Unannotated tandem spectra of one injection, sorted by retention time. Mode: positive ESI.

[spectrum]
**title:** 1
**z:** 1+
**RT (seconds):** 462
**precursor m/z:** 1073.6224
ProductMz  int
=====================
355.173    29
639.407    92
953.580    999
954.583    258
1013.601   274
1014.604   82
1073.620   39

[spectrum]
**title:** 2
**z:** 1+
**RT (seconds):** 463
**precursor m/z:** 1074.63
ProductMz  int
=====================
355.172    39
639.408    133
640.411    56
953.581    999
954.584    940
955.586    148
1013.602   246
1014.605   277
1015.606   45
1074.623   47

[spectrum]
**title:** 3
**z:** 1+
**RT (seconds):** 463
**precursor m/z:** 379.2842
ProductMz  int
=====================
57.071     32
81.070     26
91.055     30
93.070     189
95.050     30
105.070    44
107.086    416
109.101    45
119.086    41
121.065    132
123.044    39
133.101    537
134.105    26
135.117    213
137.060    34
137.096    30
151.112    42
161.096    500
162.099    34
179.107    999
180.110    58
197.117    39

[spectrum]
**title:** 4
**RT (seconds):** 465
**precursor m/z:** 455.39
ProductMz  int
=====================
63.922     202
69.071     506
81.071     417
83.086     305
93.071     240
95.086     726
97.102     198
107.086    676
109.102    610
119.086    425
121.102    713
123.117    296
133.102    396
135.117    377
147.117    253
149.133    272
161.133    254
163.149    579
175.149    317
177.164    221
189.164    999
217.159    263

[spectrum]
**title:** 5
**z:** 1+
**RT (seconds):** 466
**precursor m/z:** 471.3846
ProductMz  int
=====================
55.055     279
57.071     417
69.071     697
71.086     349
81.071     503
83.086     571
95.086     999
97.102     586
107.086    768
109.102    844
119.086    340
121.102    704
123.117    561
133.101    458
135.117    505
147.117    401
149.133    445
159.117    318
161.133    351
171.117    280
187.149    251
301.253    307

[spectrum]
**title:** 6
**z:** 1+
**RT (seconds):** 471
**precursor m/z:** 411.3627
ProductMz  int
=====================
57.071     153
69.071     354
81.070     590
83.086     151
85.065     176
95.086     999
107.086    259
109.102    472
119.086    155
121.102    331
123.117    363
133.101    180
135.117    262
137.133    781
147.117    196
149.132    209
161.133    173
173.096    404
173.132    146
175.112    141
191.107    393
191.180    146

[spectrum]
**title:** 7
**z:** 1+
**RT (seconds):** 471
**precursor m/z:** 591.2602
ProductMz  int
=====================
95.086     12
281.295    11
309.324    13
459.216    13
472.226    14
473.234    33
474.239    10
477.228    26
479.209    10
485.234    21
487.251    37
488.255    10
490.236    29
503.208    32
515.242    25
531.239    395
532.243    111
547.271    11
559.234    16
562.221    41
563.270    35
591.260    999

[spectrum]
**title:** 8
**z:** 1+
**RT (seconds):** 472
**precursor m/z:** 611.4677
ProductMz  int
=====================
67.055     397
69.070     225
79.055     262
81.070     533
83.086     168
93.070     390
95.086     546
105.070    213
107.086    314
109.101    293
119.086    298
121.101    316
131.085    188
133.101    273
135.117    243
145.101    233
147.117    261
149.132    168
159.117    226
161.132    185
283.263    999
284.266    216

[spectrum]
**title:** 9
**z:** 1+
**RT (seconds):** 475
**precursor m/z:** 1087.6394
ProductMz  int
=====================
355.172    21
639.407    34
653.423    75
967.596    999
968.599    263
1027.617   288
1028.620   81
1087.635   43

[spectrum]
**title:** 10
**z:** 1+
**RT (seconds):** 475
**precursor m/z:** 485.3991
ProductMz  int
=====================
55.055     135
69.071     246
81.070     218
83.086     138
93.070     166
95.086     320
97.065     224
97.102     205
107.086    251
109.101    252
111.117    176
119.086    153
121.101    999
123.117    305
133.101    131
135.117    438
139.112    400
147.117    132
149.132    148
163.112    223
163.148    105
195.138    133

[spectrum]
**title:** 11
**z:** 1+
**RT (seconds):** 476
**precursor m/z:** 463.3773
ProductMz  int
=====================
55.055     140
57.071     409
64.000     202
69.070     416
71.086     300
81.070     210
83.086     338
85.102     189
95.086     213
97.102     253
107.086    138
109.101    135
111.117    139
137.060    301
139.075    471
151.075    144
165.055    231
167.070    156
177.091    999
179.070    285
403.357    159
445.368    312

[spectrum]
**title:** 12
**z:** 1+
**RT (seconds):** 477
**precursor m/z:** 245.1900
ProductMz  int
=====================
81.070     305
93.070     421
95.086     463
107.086    466
109.101    470
119.086    320
121.101    999
123.117    255
133.101    333
135.117    168
147.117    334
159.117    383
161.132    360
165.127    165
171.117    227
173.132    220
185.133    163
187.148    186
203.179    309
217.195    257
227.179    542
245.190    963

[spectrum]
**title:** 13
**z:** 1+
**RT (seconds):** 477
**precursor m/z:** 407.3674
ProductMz  int
=====================
69.070     543
81.070     780
83.086     264
93.070     314
95.086     999
105.070    306
107.086    635
109.101    951
119.086    437
121.101    682
123.117    474
133.101    424
135.117    467
145.101    260
147.117    485
149.132    347
159.117    385
161.132    483
175.148    281
189.163    295
215.179    259
407.367    290

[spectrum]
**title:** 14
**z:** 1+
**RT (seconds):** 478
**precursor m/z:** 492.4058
ProductMz  int
=====================
55.055     234
57.071     175
67.055     405
69.071     432
79.055     233
81.071     999
89.060     296
91.055     256
93.070     736
95.086     671
105.070    414
107.086    674
109.102    724
119.086    300
121.102    350
133.102    246
135.117    196
145.102    212
147.117    207
159.117    218
161.133    101
433.310    431

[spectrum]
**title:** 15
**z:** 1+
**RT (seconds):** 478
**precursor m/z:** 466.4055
ProductMz  int
=====================
69.071     177
81.070     176
93.070     148
94.065     141
95.086     857
107.086    193
109.102    207
119.086    172
121.101    126
123.042    134
124.112    132
133.101    148
135.117    192
145.101    142
147.117    167
148.112    451
150.128    572
187.148    160
189.164    315
201.163    218
207.174    245
466.403    999

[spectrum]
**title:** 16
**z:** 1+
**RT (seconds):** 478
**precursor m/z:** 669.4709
ProductMz  int
=====================
57.071     54
60.045     22
67.055     23
69.071     38
71.086     45
81.070     48
83.086     39
85.102     34
95.086     43
97.102     23
109.102    36
121.102    24
283.263    999
284.267    204
311.294    967
312.298    224
317.209    182
373.235    79
375.250    24
669.470    327

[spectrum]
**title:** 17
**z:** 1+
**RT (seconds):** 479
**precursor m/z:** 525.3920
ProductMz  int
=====================
63.988     34
89.060     11
287.198    36
357.240    130
358.244    19
441.298    46
442.300    11
525.392    999

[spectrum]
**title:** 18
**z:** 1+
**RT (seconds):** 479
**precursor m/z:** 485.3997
ProductMz  int
=====================
69.070     128
81.070     244
83.086     72
93.070     194
95.086     231
107.086    603
109.102    164
119.086    67
121.101    275
123.117    155
133.101    67
135.117    159
137.133    65
147.117    196
149.133    170
151.112    71
159.117    74
161.132    74
163.148    999
164.151    85
187.148    58
201.164    91

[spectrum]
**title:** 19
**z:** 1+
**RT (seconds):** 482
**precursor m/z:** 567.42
ProductMz  int
=====================
81.071     394
93.071     529
95.086     360
105.070    606
107.086    537
109.102    300
119.086    999
121.102    528
131.086    377
133.102    656
135.117    263
143.086    317
145.102    930
147.117    366
157.102    557
159.117    474
171.117    391
173.133    348
183.117    301
185.133    267
197.133    309
209.133    268

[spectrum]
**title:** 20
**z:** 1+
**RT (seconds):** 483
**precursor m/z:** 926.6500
ProductMz  int
=====================
925.644    999
926.647    966

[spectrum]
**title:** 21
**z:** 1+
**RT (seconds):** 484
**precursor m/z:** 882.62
ProductMz  int
=====================
881.617    999
882.620    952

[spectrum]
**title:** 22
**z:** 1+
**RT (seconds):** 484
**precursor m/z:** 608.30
ProductMz  int
=====================
57.071     27
433.242    34
447.216    46
459.216    43
460.224    155
461.232    243
462.237    108
473.233    50
474.237    44
487.250    33
488.258    26
492.258    26
505.217    45
519.227    28
520.249    26
547.271    999
548.274    844
549.277    96
575.266    38
576.268    35
578.248    25
608.295    443

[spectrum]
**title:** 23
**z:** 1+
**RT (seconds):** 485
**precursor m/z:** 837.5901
ProductMz  int
=====================
837.591    999

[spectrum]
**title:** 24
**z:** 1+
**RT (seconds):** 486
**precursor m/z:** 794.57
ProductMz  int
=====================
793.565    999
794.568    848

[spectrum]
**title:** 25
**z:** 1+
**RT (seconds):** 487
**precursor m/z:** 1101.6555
ProductMz  int
=====================
639.409    32
653.425    30
667.440    43
981.613    999
982.617    273
1041.635   285
1042.637   83
1101.650   42

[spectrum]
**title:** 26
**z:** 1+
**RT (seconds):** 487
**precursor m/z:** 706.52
ProductMz  int
=====================
705.513    999
706.516    872

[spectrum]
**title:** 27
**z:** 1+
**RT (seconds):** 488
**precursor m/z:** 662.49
ProductMz  int
=====================
64.081     10
64.085     9
662.489    999

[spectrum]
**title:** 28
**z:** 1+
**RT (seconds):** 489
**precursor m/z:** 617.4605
ProductMz  int
=====================
617.460    999

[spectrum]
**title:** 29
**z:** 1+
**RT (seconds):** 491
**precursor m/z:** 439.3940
ProductMz  int
=====================
64.082     250
69.070     323
81.070     496
83.086     226
93.070     201
95.086     813
97.101     176
107.086    572
109.101    999
119.086    198
121.101    493
123.117    576
133.101    224
135.117    445
137.133    190
147.117    266
149.132    346
159.117    170
161.132    219
163.148    345
177.164    202
189.164    161

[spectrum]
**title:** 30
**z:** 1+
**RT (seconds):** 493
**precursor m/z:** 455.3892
ProductMz  int
=====================
69.071     122
81.071     85
83.086     94
95.086     173
97.102     84
107.086    126
109.102    134
119.086    81
121.102    149
123.117    102
133.101    56
135.117    88
147.117    103
149.096    110
149.133    111
161.133    88
163.148    90
243.174    106
301.253    93
315.269    123
437.377    110
455.389    999

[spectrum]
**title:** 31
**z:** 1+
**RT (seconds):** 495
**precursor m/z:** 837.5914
ProductMz  int
=====================
687.535    7
689.542    8
837.588    999

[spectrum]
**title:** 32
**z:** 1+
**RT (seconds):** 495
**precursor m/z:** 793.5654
ProductMz  int
=====================
67.055     8
81.071     17
93.070     11
95.086     18
107.086    9
109.102    12
119.086    10
121.102    12
145.102    8
147.117    8
151.076    9
159.117    8
189.091    8
793.562    999

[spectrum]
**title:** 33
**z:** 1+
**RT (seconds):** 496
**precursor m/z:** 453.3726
ProductMz  int
=====================
55.055     91
69.071     206
81.070     121
83.086     135
95.086     189
97.102     81
107.086    147
109.101    220
119.086    105
121.065    299
121.101    126
123.117    94
133.101    87
135.117    100
147.117    128
149.096    177
149.133    95
161.133    131
163.148    122
259.169    222
315.268    181
453.372    999

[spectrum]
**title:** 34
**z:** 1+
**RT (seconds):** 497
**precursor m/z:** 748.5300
ProductMz  int
=====================
89.060     7
463.251    46
464.251    12
748.525    999

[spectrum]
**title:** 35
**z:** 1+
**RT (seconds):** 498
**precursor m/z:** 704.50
ProductMz  int
=====================
89.060     8
419.226    31
420.229    10
704.500    999

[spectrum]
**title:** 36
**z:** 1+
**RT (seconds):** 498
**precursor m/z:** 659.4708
ProductMz  int
=====================
375.198    31
376.204    6
659.470    999

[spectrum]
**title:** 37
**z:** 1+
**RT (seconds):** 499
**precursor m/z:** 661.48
ProductMz  int
=====================
375.199    15
376.201    16
661.482    999

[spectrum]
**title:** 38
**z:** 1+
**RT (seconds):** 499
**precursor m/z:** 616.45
ProductMz  int
=====================
331.173    29
332.178    7
616.448    999

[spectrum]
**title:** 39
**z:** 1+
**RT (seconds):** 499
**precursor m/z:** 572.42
ProductMz  int
=====================
287.147    31
288.151    7
572.422    999

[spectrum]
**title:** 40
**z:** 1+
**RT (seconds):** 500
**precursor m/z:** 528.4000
ProductMz  int
=====================
243.120    23
528.395    999

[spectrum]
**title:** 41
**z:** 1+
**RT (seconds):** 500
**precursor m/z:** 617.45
ProductMz  int
=====================
81.071     9
95.086     8
331.172    13
332.176    11
617.456    999

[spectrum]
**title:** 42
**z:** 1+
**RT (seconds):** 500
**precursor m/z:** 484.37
ProductMz  int
=====================
63.931     28
199.094    15
484.369    999

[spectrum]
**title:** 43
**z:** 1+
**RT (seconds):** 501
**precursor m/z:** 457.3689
ProductMz  int
=====================
81.070     176
95.086     333
97.102     239
107.086    255
109.101    268
119.086    210
121.101    233
123.117    217
133.101    280
135.080    236
135.117    198
145.101    159
147.117    237
159.117    179
161.132    182
189.164    280
199.148    171
201.164    239
217.159    999
219.174    449
355.263    209
439.356    220

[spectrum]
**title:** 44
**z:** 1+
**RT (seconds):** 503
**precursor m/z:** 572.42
ProductMz  int
=====================
89.060     18
95.086     10
287.146    32
288.151    10
572.422    999

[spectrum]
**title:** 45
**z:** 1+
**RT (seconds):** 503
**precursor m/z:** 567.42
ProductMz  int
=====================
81.070     449
93.070     640
95.086     334
105.070    728
107.086    577
109.102    397
119.086    999
121.101    697
131.086    381
133.101    730
135.117    262
143.086    341
145.101    808
147.117    443
157.101    539
159.117    384
169.101    248
171.117    343
173.133    354
197.133    303
209.133    243
311.294    570

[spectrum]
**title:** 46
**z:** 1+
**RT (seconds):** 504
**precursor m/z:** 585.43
ProductMz  int
=====================
81.071     445
93.071     635
95.086     366
105.070    688
107.086    633
109.102    363
119.086    999
121.102    746
123.081    268
131.086    369
133.102    760
135.117    233
143.086    346
145.102    948
147.117    391
157.102    566
159.117    526
167.107    367
169.102    242
171.117    364
173.133    235
183.117    236

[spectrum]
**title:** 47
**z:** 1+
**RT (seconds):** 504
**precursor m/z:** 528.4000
ProductMz  int
=====================
65.884     10
89.060     27
133.086    13
243.120    22
528.396    999

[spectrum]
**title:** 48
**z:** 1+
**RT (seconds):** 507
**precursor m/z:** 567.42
ProductMz  int
=====================
81.070     539
93.070     573
95.086     344
105.070    861
107.086    612
109.101    368
119.086    999
121.101    759
131.086    350
133.101    714
135.117    257
143.086    325
145.101    936
147.117    473
157.101    466
159.117    402
169.101    234
171.117    301
173.132    256
197.132    238
209.133    232
311.295    666

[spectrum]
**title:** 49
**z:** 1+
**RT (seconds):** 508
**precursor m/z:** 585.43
ProductMz  int
=====================
81.070     511
89.060     289
93.070     773
95.086     378
105.070    727
107.086    549
109.102    418
119.086    999
121.101    798
123.081    271
131.086    420
133.101    676
143.086    321
145.101    996
147.117    379
157.101    556
159.117    493
167.107    280
171.117    437
173.133    324
183.117    269
197.132    302

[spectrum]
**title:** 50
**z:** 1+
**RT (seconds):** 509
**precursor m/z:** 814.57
ProductMz  int
=====================
435.254    22
447.218    39
461.234    75
462.237    59
507.277    95
508.280    43
534.262    213
535.270    999
536.273    475
537.276    53

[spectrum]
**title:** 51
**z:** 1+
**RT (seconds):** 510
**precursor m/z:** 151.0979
ProductMz  int
=====================
67.030     63
68.050     158
69.045     122
81.070     53
82.066     54
83.061     97
84.056     53
95.061     35
95.086     70
97.077     44
107.061    38
108.056    30
109.065    32
109.076    170
110.072    538
111.079    720
122.071    50
123.081    49
124.087    176
134.071    137
135.092    33
151.098    999

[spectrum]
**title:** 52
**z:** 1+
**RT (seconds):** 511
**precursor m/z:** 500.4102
ProductMz  int
=====================
69.071     250
81.071     397
83.086     242
93.071     229
95.086     889
107.086    647
109.101    911
119.086    304
121.101    850
123.117    411
133.102    290
135.117    959
137.133    275
147.117    352
149.133    999
159.118    194
161.133    231
187.149    167
189.164    329
191.179    851
203.181    182
375.290    210

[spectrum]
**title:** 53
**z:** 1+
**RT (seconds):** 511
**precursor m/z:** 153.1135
ProductMz  int
=====================
56.050     37
59.061     50
68.050     99
69.045     51
70.066     168
71.061     83
72.081     35
83.061     57
85.076     170
94.065     39
95.061     204
97.076     64
109.076    100
110.072    255
111.080    174
111.092    303
112.087    690
122.071    44
126.103    60
135.092    36
136.087    381
153.113    999

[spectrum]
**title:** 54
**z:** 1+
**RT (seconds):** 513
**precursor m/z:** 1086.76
ProductMz  int
=====================
1085.754   862
1086.756   999

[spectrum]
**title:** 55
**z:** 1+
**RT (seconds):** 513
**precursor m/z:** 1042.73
ProductMz  int
=====================
1041.728   883
1042.730   999

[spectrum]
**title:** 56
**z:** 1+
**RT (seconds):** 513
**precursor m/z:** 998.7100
ProductMz  int
=====================
997.701    913
998.705    999

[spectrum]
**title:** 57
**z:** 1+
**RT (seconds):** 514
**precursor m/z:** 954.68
ProductMz  int
=====================
953.675    956
954.678    999

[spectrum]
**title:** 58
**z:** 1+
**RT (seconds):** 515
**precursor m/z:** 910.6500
ProductMz  int
=====================
909.648    797
910.651    999

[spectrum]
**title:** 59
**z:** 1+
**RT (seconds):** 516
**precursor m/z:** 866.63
ProductMz  int
=====================
865.622    920
866.626    999

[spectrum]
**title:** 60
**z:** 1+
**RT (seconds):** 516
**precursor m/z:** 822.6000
ProductMz  int
=====================
821.596    906
822.599    999

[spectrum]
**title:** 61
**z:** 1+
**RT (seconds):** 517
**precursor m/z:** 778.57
ProductMz  int
=====================
81.071     6
93.070     6
151.075    10
191.107    6
778.573    999

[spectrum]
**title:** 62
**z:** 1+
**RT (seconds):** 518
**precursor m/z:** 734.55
ProductMz  int
=====================
64.069     11
64.073     9
734.547    999

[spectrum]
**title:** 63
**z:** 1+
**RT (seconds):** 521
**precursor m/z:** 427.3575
ProductMz  int
=====================
57.071     148
63.939     233
69.070     305
81.070     390
83.086     241
93.070     208
95.086     999
97.102     279
107.086    379
109.102    891
111.117    164
121.101    438
123.117    291
133.101    258
135.117    343
137.133    212
147.117    352
149.133    398
163.148    218
165.091    244
175.148    171
205.195    384

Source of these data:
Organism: Euphorbiaceae
Mass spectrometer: Q-Exactive Plus
Preparation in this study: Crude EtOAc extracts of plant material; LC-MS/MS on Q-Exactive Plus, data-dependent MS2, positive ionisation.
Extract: ethyl acetate
Method: Q-Exactive Plus, ddMS2, positive mode
Material: plant crude extract
Setting: New Caledonia
Data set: New Caledonian Euphorbiaceae part2
